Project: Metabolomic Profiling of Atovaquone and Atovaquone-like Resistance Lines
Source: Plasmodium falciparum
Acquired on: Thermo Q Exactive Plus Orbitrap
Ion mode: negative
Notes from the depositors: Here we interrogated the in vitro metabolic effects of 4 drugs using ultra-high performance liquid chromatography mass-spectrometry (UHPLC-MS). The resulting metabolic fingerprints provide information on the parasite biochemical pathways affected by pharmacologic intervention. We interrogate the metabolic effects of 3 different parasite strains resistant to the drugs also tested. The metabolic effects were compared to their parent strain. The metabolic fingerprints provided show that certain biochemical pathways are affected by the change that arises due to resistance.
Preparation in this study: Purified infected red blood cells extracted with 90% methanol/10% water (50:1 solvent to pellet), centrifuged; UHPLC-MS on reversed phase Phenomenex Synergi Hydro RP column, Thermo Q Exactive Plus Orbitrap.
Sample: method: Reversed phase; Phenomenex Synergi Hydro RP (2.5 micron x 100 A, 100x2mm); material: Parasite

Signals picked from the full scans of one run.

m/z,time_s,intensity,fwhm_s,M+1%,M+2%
484.376,1017,6.1e4,8,29,-
469.292,1017,5.3e4,11,-,-
371.255,1017,2.3e5,9,23,-
566.418,1017,1.6e5,6,30,-
429.278,1017,1.4e5,7,25,-
511.339,1017,7.4e4,8,-,-
440.313,1017,7.1e4,9,26,-
372.239,1018,1.4e5,9,22,-
370.119,1018,1.1e5,9,16,-
280.117,1018,8.1e4,10,-,-
457.292,1018,7.9e4,10,29,-
568.433,1018,7.1e4,9,35,-
456.308,1018,7.1e4,8,26,-
470.324,1018,5.8e4,10,32,-
334.149,1018,5.1e4,10,-,-
376.136,1019,1.4e5,11,15,-
512.370,1019,1.1e5,9,29,-
471.308,1019,7.0e4,9,24,-
413.302,1019,5.9e4,9,23,-
316.161,1019,5.4e4,9,-,-
570.449,1019,5.1e4,11,-,-
496.303,1020,1.2e5,6,25,-
443.313,1020,8.0e4,11,26,-
454.329,1020,6.1e4,11,27,-
386.311,1021,8.4e4,18,-,-
402.297,1021,1.1e5,14,24,-
252.161,1022,2.1e5,11,16,-
301.213,1023,1.2e5,15,16,-
260.150,1023,2.3e5,18,14,-
427.354,1023,1.3e5,15,30,-
337.250,1023,1.1e5,8,23,-
255.171,1025,1.8e5,12,14,-
257.187,1025,6.2e4,22,-,-
275.186,1025,9.7e4,17,18,-
438.334,1025,4.8e4,10,28,-
369.276,1026,3.0e5,12,22,-
510.428,1026,1.4e5,11,32,-
506.360,1026,6.4e4,8,30,-
563.454,1026,2.2e5,7,35,-
368.292,1026,1.8e5,9,22,-
